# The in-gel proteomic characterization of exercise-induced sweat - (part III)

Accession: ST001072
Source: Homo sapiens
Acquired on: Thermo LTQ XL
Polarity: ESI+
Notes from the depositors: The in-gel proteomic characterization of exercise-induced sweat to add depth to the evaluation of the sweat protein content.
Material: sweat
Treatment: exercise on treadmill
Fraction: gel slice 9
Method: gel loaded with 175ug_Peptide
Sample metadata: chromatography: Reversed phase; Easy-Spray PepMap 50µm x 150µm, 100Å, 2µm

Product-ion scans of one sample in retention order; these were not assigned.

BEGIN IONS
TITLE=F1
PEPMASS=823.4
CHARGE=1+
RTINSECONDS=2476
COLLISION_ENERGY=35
687.0 11
708.8 11
710.5 9
778.4 10
779.6 11
787.3 21
795.6 32
804.5 49
805.4 100
806.5 15
END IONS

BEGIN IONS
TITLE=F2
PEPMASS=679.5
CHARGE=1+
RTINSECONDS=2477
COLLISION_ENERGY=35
209.2 8
336.2 10
435.3 28
452.4 7
564.9 8
585.0 8
642.9 8
643.7 8
660.8 36
661.6 100
END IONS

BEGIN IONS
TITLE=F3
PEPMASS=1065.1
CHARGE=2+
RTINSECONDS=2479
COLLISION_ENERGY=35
836.6 78
837.4 66
932.6 77
933.7 38
951.2 98
951.8 100
1045.6 86
1046.7 54
1047.7 48
1201.8 64
END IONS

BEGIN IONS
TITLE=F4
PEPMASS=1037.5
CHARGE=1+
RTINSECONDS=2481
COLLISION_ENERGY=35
571.2 29
699.3 36
711.4 22
728.2 29
810.5 47
873.5 23
891.5 55
909.4 25
1019.5 63
1020.6 100
END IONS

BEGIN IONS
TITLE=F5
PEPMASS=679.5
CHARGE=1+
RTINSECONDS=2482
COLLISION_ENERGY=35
209.1 7
336.1 13
435.4 29
452.4 9
453.3 9
565.0 12
585.0 8
643.2 16
660.9 49
661.7 100
END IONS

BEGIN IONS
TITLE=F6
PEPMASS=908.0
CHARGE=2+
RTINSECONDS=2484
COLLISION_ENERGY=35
699.4 7
742.3 13
760.3 27
778.3 17
793.8 8
890.0 22
890.9 9
1037.5 100
1038.7 41
1324.7 13
END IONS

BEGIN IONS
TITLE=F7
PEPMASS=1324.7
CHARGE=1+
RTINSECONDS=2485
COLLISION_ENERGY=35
810.4 12
859.6 10
1020.4 27
1037.6 79
1150.7 15
1261.5 10
1288.8 12
1305.8 65
1306.8 100
1307.8 46
END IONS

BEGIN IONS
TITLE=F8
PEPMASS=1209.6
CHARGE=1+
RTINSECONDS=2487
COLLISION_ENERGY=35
1108.6 9
1147.6 10
1148.6 7
1165.0 8
1165.6 45
1173.6 9
1174.6 9
1181.6 8
1191.6 100
1192.6 41
END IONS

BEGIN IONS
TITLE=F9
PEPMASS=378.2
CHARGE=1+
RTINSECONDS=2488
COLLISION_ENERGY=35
237.1 12
262.2 8
264.4 10
265.0 100
332.5 8
333.2 17
337.0 13
359.9 99
360.9 34
377.9 10
END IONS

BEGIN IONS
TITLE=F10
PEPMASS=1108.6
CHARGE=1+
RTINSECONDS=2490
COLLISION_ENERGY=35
627.4 27
644.3 86
763.3 35
882.5 40
1045.6 30
1063.7 22
1080.8 29
1090.0 39
1090.9 77
1091.7 100
END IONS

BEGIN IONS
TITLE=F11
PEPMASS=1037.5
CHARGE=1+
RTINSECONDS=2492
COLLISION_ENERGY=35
699.4 51
710.7 26
711.6 26
728.5 28
810.3 51
874.4 32
891.5 43
1018.5 36
1019.4 93
1020.5 100
END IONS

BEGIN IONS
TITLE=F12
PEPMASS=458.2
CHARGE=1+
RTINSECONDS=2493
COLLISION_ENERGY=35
343.2 17
345.2 66
413.1 19
414.1 15
415.0 34
423.1 19
430.2 53
439.5 36
440.2 100
441.2 48
END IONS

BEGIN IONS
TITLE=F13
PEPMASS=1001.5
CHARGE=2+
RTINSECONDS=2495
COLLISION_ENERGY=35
829.6 100
830.3 56
845.5 47
932.5 71
944.0 76
944.8 84
983.5 61
1045.7 62
1046.6 48
1187.9 70
END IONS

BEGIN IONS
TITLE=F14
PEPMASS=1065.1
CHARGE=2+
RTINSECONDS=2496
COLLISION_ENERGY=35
758.5 26
836.8 71
845.5 35
932.5 71
951.0 100
951.7 62
1045.6 58
1046.7 49
1047.6 57
1201.7 66
END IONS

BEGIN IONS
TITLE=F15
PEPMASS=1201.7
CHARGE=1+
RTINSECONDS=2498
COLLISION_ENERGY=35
826.4 21
940.6 18
1141.7 49
1157.5 20
1165.7 19
1166.8 19
1171.6 20
1183.3 28
1183.9 100
1184.8 22
END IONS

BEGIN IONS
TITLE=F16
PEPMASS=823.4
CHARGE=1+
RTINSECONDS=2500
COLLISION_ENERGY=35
597.4 12
708.9 14
710.1 12
763.6 10
779.5 18
787.4 16
795.4 54
804.5 59
805.5 100
806.6 19
END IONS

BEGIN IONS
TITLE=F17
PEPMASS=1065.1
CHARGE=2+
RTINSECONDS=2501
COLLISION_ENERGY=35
836.5 55
837.2 23
845.6 31
932.5 59
951.3 100
1045.6 65
1046.9 53
1197.6 24
1201.7 56
1314.7 25
END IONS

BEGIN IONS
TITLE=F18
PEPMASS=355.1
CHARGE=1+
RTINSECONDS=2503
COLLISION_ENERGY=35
267.0 100
284.8 14
291.1 9
311.0 7
327.1 4
335.1 4
336.4 8
337.1 36
338.1 4
339.0 5
END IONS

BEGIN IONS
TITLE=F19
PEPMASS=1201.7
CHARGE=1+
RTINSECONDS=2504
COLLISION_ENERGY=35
940.5 25
1027.6 21
1044.6 24
1045.8 25
1141.7 50
1157.7 25
1166.6 30
1171.6 34
1183.7 100
1184.8 65
END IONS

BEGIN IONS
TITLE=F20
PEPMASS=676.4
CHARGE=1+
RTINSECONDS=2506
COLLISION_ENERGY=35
465.2 21
561.8 14
582.0 14
617.0 13
632.0 12
640.1 16
648.3 17
657.1 12
658.1 100
659.2 15
END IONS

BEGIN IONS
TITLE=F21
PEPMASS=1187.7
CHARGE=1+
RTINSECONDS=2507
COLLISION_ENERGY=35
926.6 11
1031.7 17
1127.6 40
1143.9 23
1151.8 17
1152.8 14
1157.5 35
1168.6 15
1169.7 100
1170.7 41
END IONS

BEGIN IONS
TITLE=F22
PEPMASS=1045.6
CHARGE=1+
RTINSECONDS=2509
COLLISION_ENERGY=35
758.5 19
997.7 11
1001.1 8
1001.8 18
1009.5 11
1010.6 9
1015.6 36
1026.5 10
1027.6 100
1028.7 43
END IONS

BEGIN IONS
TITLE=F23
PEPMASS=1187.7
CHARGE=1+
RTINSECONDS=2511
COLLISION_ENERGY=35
1031.7 23
1109.9 14
1127.6 29
1143.8 26
1151.8 13
1152.7 12
1157.7 19
1168.8 12
1169.8 100
1170.8 43
END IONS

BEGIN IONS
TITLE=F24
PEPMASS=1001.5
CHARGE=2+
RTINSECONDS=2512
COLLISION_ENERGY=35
758.4 42
829.5 72
830.2 79
845.4 49
932.6 100
944.1 80
944.8 81
983.7 40
1045.6 92
1187.7 77
END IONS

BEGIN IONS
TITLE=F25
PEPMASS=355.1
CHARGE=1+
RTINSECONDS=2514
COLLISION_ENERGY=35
267.0 100
285.0 14
291.1 8
311.2 5
334.9 5
336.2 9
337.0 38
338.0 4
339.1 4
354.9 5
END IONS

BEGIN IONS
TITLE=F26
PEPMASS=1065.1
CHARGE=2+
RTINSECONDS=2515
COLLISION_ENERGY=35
836.8 77
845.6 23
932.5 58
951.4 100
1045.5 60
1046.6 37
1047.4 36
1197.6 27
1201.7 42
1202.8 28
END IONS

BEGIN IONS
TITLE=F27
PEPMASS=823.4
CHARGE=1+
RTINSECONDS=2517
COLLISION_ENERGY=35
585.4 10
597.4 11
686.5 13
708.8 10
786.8 10
787.6 13
795.5 64
804.7 45
805.5 100
806.4 20
END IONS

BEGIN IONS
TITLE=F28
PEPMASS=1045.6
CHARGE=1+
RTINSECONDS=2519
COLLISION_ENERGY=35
741.3 10
758.4 17
997.8 10
1001.7 25
1009.7 11
1011.7 9
1015.7 33
1027.0 31
1027.7 100
1028.6 33
END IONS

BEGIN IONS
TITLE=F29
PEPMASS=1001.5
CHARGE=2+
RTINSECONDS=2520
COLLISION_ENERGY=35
829.5 50
830.3 41
845.5 31
932.6 74
944.2 100
984.3 28
1045.7 67
1070.8 28
1187.8 65
1188.8 34
END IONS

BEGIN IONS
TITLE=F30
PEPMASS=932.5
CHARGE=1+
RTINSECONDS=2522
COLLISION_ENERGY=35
741.5 16
758.4 21
809.9 13
888.4 50
896.6 12
897.6 19
902.6 44
913.8 44
914.6 100
915.5 35
END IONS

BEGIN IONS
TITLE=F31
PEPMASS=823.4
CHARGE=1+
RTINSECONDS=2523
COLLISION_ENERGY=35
686.7 8
710.3 13
777.1 10
779.4 12
787.2 18
795.5 51
804.0 9
804.7 45
805.4 100
806.6 13
END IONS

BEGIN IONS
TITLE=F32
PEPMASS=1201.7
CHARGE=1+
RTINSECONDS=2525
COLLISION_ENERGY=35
758.5 19
826.5 20
940.7 18
1009.6 16
1045.7 31
1141.9 53
1157.7 33
1171.8 34
1183.7 100
1184.8 53
END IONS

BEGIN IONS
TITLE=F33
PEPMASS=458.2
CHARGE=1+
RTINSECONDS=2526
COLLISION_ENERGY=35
229.2 15
230.1 14
345.0 71
413.3 18
415.1 29
422.3 15
430.1 74
439.2 22
440.0 100
441.1 41
END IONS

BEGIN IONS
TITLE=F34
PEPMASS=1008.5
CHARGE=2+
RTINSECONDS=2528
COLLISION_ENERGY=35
758.5 40
836.6 84
837.3 68
932.5 84
951.1 71
951.8 100
971.6 66
990.8 39
1045.6 82
1201.7 71
END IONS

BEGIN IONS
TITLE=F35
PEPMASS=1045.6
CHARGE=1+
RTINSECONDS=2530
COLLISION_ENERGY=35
741.5 9
758.5 17
983.4 8
997.6 8
1001.7 29
1009.5 12
1015.8 21
1026.8 23
1027.6 100
1028.6 43
END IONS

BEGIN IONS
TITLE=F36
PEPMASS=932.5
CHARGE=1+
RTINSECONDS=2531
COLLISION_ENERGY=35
741.5 14
758.6 18
884.4 14
888.0 12
888.6 24
896.6 18
902.6 50
913.9 34
914.6 100
915.5 45
END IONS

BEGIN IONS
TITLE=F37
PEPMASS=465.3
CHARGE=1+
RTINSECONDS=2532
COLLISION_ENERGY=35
352.3 13
362.1 9
371.0 5
380.3 13
419.2 12
421.2 14
429.1 5
437.2 50
447.1 100
448.1 9
END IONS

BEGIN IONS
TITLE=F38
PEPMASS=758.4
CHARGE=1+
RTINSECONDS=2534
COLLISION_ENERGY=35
480.4 16
644.0 29
698.8 28
711.9 16
714.7 20
722.0 16
739.3 30
740.0 84
740.9 100
741.7 35
END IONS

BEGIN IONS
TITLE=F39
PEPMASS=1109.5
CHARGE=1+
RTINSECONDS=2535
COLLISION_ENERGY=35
644.3 46
645.3 29
823.6 25
829.9 19
882.5 21
938.5 24
994.5 22
1090.4 48
1091.5 100
1092.5 47
END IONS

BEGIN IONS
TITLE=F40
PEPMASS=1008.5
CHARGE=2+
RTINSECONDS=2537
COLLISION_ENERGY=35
758.5 32
836.8 100
845.5 30
932.6 60
951.1 58
951.8 77
971.5 55
991.3 28
1045.7 56
1201.7 57
END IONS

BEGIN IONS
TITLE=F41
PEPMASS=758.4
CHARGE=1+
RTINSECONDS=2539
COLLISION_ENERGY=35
622.0 10
643.9 14
664.0 12
698.7 27
714.4 25
721.9 18
722.5 10
739.4 13
740.3 100
741.4 62
END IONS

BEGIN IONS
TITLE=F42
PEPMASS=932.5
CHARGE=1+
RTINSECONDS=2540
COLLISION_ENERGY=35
758.5 17
817.8 17
884.7 16
888.4 17
896.3 22
897.4 13
902.5 40
913.6 14
914.4 100
915.5 45
END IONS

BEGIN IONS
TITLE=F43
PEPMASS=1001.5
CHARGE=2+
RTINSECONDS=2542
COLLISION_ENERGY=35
829.8 83
845.5 30
932.6 47
944.6 100
983.3 32
984.3 39
1045.6 68
1046.7 22
1187.8 55
1188.7 23
END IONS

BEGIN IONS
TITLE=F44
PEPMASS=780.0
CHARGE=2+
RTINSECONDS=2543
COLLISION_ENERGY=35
514.4 41
601.7 43
658.0 45
758.2 43
761.7 100
762.5 60
932.5 62
933.5 30
1045.6 55
1046.7 28
END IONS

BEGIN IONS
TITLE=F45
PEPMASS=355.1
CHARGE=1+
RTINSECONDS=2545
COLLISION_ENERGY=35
266.9 100
285.0 14
291.0 9
311.1 4
314.0 4
326.4 4
337.0 53
338.1 5
339.1 6
355.0 3
END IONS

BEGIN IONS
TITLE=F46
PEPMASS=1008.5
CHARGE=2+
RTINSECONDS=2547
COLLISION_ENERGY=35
836.8 100
932.6 53
951.1 60
951.9 45
971.5 35
990.8 31
1045.7 44
1084.6 29
1201.7 44
1202.7 30
END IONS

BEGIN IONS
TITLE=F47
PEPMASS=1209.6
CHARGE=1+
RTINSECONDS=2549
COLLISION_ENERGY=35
1148.4 14
1165.6 37
1166.7 31
1174.7 16
1175.7 13
1182.7 12
1190.9 15
1191.6 89
1192.6 100
1193.6 20
END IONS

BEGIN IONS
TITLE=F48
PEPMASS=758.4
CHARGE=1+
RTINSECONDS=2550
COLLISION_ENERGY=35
644.0 23
664.1 15
698.2 17
698.8 14
714.5 23
722.0 38
737.9 14
739.7 100
740.6 86
741.5 76
END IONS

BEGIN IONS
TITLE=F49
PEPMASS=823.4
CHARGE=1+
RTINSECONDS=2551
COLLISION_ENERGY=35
708.9 26
779.0 12
779.6 11
787.2 28
795.5 44
802.8 12
804.1 12
804.8 57
805.5 100
806.3 21
END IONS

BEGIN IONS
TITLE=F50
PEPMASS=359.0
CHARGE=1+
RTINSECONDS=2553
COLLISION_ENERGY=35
212.1 18
244.8 8
246.1 8
314.5 7
315.1 8
339.0 9
340.4 27
341.1 100
342.2 16
358.8 9
END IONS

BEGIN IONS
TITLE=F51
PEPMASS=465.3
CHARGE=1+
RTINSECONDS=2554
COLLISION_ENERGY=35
352.2 9
362.1 9
370.9 12
380.2 14
419.3 15
421.2 14
437.3 44
445.0 8
446.5 13
447.2 100
END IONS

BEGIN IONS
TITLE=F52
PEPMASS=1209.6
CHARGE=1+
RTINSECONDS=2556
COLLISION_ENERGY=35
1108.6 13
1148.5 6
1164.8 14
1165.7 55
1174.4 16
1181.6 12
1188.2 7
1191.0 15
1191.6 100
1192.6 47
END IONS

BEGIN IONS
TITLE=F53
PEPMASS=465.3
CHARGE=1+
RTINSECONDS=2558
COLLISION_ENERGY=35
352.2 12
362.1 9
371.1 8
380.2 14
419.2 19
421.2 13
437.2 42
445.0 7
446.6 16
447.3 100
END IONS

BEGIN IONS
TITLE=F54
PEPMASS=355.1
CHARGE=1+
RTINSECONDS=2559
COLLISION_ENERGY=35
267.0 100
284.8 12
291.1 6
311.0 4
327.1 5
336.3 8
337.0 34
337.9 4
339.1 5
354.8 5
END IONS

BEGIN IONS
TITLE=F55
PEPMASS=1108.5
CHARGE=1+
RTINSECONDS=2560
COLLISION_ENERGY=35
465.4 23
627.3 24
644.3 57
882.3 32
993.9 23
1080.5 23
1089.2 25
1090.4 89
1091.0 24
1091.6 100
END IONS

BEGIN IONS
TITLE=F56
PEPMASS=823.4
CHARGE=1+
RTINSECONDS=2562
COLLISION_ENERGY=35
597.2 14
686.4 13
708.8 29
777.0 16
779.6 12
787.2 40
795.5 44
804.8 80
805.6 100
806.6 23
END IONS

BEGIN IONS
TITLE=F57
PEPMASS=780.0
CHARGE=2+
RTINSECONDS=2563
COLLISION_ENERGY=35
514.4 42
601.6 39
666.1 35
758.6 43
761.4 48
762.2 100
763.3 32
932.5 71
1045.6 52
1046.5 34
END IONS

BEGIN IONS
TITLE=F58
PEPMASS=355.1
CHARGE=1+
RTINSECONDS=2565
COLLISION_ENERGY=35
267.1 100
285.0 12
291.2 7
309.0 4
310.6 4
319.0 4
336.3 7
337.0 40
339.0 4
354.8 4
END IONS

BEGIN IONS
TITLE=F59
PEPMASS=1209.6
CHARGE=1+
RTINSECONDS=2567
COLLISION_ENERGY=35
1164.8 17
1165.7 32
1166.6 32
1174.5 17
1175.5 9
1181.7 12
1182.7 13
1191.6 100
1192.7 99
1193.7 21
END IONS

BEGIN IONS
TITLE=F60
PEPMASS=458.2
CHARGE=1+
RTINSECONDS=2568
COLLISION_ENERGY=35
344.4 16
345.2 54
413.2 15
414.1 21
415.1 18
422.0 14
430.2 41
439.2 14
440.0 100
441.1 29
END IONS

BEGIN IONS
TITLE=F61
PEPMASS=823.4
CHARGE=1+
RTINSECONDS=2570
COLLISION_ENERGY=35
708.8 15
763.7 11
779.4 18
787.0 14
787.7 17
795.4 52
802.9 15
804.7 72
805.6 100
806.6 12
END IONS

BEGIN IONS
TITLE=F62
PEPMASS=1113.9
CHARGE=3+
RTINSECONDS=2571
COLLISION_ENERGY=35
932.6 28
958.9 33
1038.5 21
1046.6 26
1094.8 25
1201.5 45
1258.9 21
1429.0 29
1437.5 100
1438.4 75
END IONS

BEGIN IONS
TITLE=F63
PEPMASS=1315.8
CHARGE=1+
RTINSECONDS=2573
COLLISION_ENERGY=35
1053.6 26
1158.1 23
1183.8 26
1254.7 60
1255.8 29
1279.9 26
1284.8 35
1296.8 100
1297.9 96
1298.8 87
END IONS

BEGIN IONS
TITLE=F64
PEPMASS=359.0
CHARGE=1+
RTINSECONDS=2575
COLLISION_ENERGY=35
212.1 15
245.1 9
314.3 7
315.0 13
318.0 11
331.1 7
340.3 22
341.0 100
342.1 14
358.9 10
END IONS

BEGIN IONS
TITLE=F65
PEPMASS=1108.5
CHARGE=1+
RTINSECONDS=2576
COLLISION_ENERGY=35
465.4 23
644.3 44
645.4 27
882.5 20
944.4 18
994.2 19
1045.7 19
1090.8 45
1091.6 100
1092.6 47
END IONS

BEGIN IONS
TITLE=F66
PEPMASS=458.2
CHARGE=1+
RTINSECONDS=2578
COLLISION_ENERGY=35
229.0 16
345.2 53
415.0 24
417.1 14
423.1 15
430.2 86
437.9 15
439.5 62
440.1 100
441.2 51
END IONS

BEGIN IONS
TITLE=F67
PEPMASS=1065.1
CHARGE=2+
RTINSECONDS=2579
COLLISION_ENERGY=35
836.6 53
837.2 30
845.7 28
932.6 68
951.4 100
1045.6 50
1046.7 58
1047.6 30
1197.6 28
1201.8 32
END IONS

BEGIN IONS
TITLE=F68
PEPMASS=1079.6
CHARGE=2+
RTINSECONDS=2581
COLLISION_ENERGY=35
943.7 33
965.2 37
1004.5 36
1013.6 66
1032.5 30
1055.6 30
1060.7 100
1061.6 98
1146.2 34
1265.6 39
END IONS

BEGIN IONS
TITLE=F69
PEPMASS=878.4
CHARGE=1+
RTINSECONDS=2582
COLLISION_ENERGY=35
763.7 40
765.3 32
816.0 17
833.7 17
834.6 17
842.1 24
850.4 39
859.5 80
860.5 100
861.4 77
END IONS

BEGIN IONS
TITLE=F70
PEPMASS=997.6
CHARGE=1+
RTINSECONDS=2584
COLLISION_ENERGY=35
396.6 18
397.3 32
468.1 16
496.2 100
625.3 80
738.3 39
960.8 14
978.6 53
979.5 59
980.6 22
END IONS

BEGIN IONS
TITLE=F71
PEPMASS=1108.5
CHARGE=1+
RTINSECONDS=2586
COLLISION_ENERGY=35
644.3 47
645.4 23
882.4 22
937.5 22
938.5 21
1045.6 21
1072.9 18
1090.7 44
1091.7 100
1092.7 41
END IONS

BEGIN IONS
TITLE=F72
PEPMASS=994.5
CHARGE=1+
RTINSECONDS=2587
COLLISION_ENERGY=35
858.0 21
881.5 28
919.3 42
928.0 21
958.6 36
959.6 22
966.5 37
976.0 100
976.7 90
977.6 92
END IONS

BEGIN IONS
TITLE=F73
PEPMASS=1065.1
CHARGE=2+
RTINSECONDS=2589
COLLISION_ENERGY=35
758.4 49
836.7 68
932.5 38
951.7 100
1045.0 30
1045.7 41
1046.8 61
1047.6 37
1201.8 59
1202.8 28
END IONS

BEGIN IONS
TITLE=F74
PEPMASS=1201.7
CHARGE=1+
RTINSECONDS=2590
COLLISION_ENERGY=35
758.5 19
826.6 32
836.6 20
940.5 18
1045.3 25
1123.9 16
1141.6 59
1182.9 29
1183.8 100
1184.7 24
END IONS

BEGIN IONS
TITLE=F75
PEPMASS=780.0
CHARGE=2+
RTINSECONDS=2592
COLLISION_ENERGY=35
514.4 40
601.3 36
658.3 31
665.9 50
744.1 37
761.3 54
761.9 100
762.5 97
932.4 77
1045.6 53
END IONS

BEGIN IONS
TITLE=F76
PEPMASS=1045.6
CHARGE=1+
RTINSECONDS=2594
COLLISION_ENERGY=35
758.5 9
845.6 10
997.5 9
1001.4 25
1009.6 21
1015.7 36
1017.1 10
1026.8 52
1027.6 100
1028.7 41
END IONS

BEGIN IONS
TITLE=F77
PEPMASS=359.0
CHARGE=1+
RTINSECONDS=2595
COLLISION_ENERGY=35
212.0 16
314.2 6
315.0 11
318.1 10
323.1 6
331.2 6
340.4 35
341.1 100
342.1 14
358.8 9
END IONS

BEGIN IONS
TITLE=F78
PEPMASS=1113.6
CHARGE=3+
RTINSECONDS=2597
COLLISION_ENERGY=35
932.6 19
951.4 18
959.0 32
998.8 36
1096.2 23
1201.8 24
1204.6 18
1428.9 19
1437.9 100
1438.7 34
END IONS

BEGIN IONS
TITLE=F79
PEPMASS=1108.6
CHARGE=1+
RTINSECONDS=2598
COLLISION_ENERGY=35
644.4 24
823.5 18
829.7 16
932.5 16
938.4 18
1045.6 16
1073.6 16
1090.6 36
1091.6 100
1092.6 35
END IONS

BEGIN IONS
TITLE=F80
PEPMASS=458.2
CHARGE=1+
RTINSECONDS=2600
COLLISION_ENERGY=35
345.2 39
399.1 11
413.4 20
414.1 12
415.1 21
430.2 35
439.3 38
440.1 100
441.2 33
457.8 14
END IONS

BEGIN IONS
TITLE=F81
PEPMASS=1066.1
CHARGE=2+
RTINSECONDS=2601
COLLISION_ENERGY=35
758.5 27
836.8 68
932.5 54
951.2 45
951.9 100
1045.6 47
1046.9 29
1047.9 37
1201.7 56
1314.8 27
END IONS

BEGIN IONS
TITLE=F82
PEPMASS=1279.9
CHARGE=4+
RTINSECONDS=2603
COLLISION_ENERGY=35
827.6 44
1051.6 72
1149.4 55
1177.0 57
1195.6 46
1231.9 29
1352.9 100
1414.8 28
1428.7 49
1576.8 34
END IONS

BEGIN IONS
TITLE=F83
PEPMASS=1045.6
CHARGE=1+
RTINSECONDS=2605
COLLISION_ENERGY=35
758.7 12
930.7 8
999.7 7
1001.6 26
1009.1 18
1010.0 8
1015.7 22
1026.6 26
1027.6 100
1028.7 26
END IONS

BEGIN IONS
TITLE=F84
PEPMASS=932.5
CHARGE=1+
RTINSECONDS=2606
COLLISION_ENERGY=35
758.6 15
817.5 20
884.5 17
885.6 19
888.7 27
895.8 23
902.5 53
913.6 85
914.5 100
915.3 60
END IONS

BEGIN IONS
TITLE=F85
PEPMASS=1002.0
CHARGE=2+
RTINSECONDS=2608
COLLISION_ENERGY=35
829.6 79
932.4 77
933.6 38
943.9 74
944.6 84
983.4 79
984.4 74
1045.5 97
1046.6 41
1187.6 100
END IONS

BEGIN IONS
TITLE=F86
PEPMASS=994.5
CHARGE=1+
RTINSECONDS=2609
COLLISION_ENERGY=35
879.5 16
919.3 38
928.3 20
950.6 23
957.8 16
958.7 27
966.6 38
975.6 23
976.5 100
977.6 59
END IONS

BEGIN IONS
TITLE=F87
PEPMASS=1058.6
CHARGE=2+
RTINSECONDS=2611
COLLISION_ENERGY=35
829.6 77
830.3 40
845.5 55
932.6 64
944.4 100
1040.2 95
1045.6 66
1046.4 47
1187.9 70
1271.1 57
END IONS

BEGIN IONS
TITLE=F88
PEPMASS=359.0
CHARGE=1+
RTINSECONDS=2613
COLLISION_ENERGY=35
212.1 9
245.1 6
318.0 5
327.1 5
331.1 6
339.0 9
340.2 16
341.0 100
342.1 12
358.7 8
END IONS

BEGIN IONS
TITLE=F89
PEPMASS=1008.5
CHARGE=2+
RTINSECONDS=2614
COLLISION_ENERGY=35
758.5 34
836.7 74
932.6 50
951.5 100
971.5 54
990.0 22
990.8 26
991.9 25
1045.6 64
1201.7 47
END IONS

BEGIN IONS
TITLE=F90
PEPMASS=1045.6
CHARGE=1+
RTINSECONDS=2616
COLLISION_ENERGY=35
741.6 8
758.2 11
855.4 9
909.0 10
1001.6 31
1010.7 11
1015.7 24
1026.7 34
1027.6 100
1028.6 32
END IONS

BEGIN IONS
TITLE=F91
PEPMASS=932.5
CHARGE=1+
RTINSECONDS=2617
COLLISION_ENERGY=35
741.4 12
817.7 16
885.9 17
888.6 23
896.4 26
902.7 19
911.8 13
913.7 28
914.6 100
915.6 19
END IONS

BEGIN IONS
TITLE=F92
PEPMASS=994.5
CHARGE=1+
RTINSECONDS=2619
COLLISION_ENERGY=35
857.7 9
862.4 9
881.4 12
928.2 11
950.6 24
957.9 12
958.9 15
966.5 34
976.3 100
977.5 47
END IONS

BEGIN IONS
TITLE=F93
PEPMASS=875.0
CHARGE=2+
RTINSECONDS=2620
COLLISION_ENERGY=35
759.7 25
760.9 49
828.7 29
838.4 44
839.4 25
854.9 24
856.2 71
856.9 100
860.1 19
1102.7 19
END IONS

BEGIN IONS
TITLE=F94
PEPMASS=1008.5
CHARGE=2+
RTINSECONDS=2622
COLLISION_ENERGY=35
758.4 52
836.6 89
837.4 57
932.6 76
951.0 55
951.6 100
971.5 65
1045.6 72
1201.7 72
1202.7 50
END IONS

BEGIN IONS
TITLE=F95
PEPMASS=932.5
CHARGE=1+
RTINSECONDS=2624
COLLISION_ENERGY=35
758.4 25
796.0 20
886.1 20
888.6 30
896.2 33
902.2 21
902.8 41
913.9 62
914.5 100
915.5 58
END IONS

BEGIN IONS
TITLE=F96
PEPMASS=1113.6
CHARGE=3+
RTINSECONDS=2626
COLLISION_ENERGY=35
998.8 52
1065.5 36
1077.4 43
1094.7 72
1095.7 62
1096.6 50
1201.4 36
1258.6 47
1437.5 100
1438.4 71
END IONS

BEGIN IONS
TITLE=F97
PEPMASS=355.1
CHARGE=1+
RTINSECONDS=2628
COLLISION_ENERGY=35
267.0 100
284.9 12
291.1 7
311.2 5
313.9 4
335.1 5
337.0 45
338.1 5
339.1 7
354.9 4
END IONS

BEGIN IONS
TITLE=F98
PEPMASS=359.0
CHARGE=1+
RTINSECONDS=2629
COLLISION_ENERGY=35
212.0 12
270.1 6
314.3 6
315.0 8
323.1 5
338.9 9
340.2 20
341.0 100
342.1 16
358.8 10
END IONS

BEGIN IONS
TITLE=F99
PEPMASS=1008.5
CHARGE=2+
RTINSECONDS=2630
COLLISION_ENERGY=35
836.8 93
932.5 64
951.0 74
951.8 100
971.6 56
972.6 38
990.4 50
991.4 69
1045.5 66
1201.8 59
END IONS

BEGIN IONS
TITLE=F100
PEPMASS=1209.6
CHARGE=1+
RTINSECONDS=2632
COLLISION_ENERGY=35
1148.0 8
1148.9 9
1164.7 9
1165.6 44
1166.7 27
1174.7 11
1182.7 11
1191.6 77
1192.6 100
1193.7 23
END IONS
